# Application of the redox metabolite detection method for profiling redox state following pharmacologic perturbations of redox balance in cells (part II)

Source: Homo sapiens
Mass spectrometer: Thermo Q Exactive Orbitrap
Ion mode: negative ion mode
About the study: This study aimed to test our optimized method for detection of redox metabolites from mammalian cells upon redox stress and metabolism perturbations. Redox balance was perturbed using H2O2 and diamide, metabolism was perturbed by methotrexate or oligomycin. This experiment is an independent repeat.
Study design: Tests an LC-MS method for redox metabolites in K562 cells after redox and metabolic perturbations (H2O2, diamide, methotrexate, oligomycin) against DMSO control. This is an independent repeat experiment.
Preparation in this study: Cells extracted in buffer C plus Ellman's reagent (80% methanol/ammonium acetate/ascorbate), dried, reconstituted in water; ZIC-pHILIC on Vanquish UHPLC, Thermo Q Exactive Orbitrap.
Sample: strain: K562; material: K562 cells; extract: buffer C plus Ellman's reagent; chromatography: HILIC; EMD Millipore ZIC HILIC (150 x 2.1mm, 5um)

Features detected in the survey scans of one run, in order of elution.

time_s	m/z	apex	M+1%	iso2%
506	593.942	1.3e5	-	-
506	357.068	1.3e5	-	-
506	379.016	1.3e5	-	-
506	263.041	1.2e5	-	-
506	354.947	1.0e5	-	-
506	347.026	8.6e4	-	-
506	229.012	8.4e4	-	-
506	419.988	8.4e4	-	-
506	608.089	7.9e4	-	-
506	374.938	7.2e4	-	-
506	249.025	7.0e4	-	-
506	391.033	6.5e4	-	-
506	643.186	6.5e4	-	-
506	384.051	6.3e4	-	-
506	274.948	6.2e4	-	-
507	396.932	2.5e5	-	-
507	398.928	1.2e5	-	-
508	157.037	9.0e5	-	-
508	145.019	7.9e5	-	-
508	227.008	7.4e5	-	-
508	214.997	6.6e5	-	-
508	166.044	6.0e5	-	-
508	227.006	5.5e5	-	-
508	162.839	4.8e5	-	-
508	160.842	3.8e5	-	-
508	127.004	2.5e5	-	-
508	247.041	2.2e5	-	-
508	291.036	1.6e5	-	-
508	320.092	1.3e5	-	-
508	316.068	1.3e5	-	-
508	382.064	1.2e5	-	-
508	369.122	1.2e5	-	-
508	247.047	1.1e5	-	-
508	230.004	1.0e5	-	-
508	332.057	9.7e4	-	-
508	370.015	8.8e4	-	-
508	254.015	8.7e4	-	-
508	380.986	8.5e4	-	-
508	330.166	8.1e4	-	-
508	482.115	7.8e4	-	-
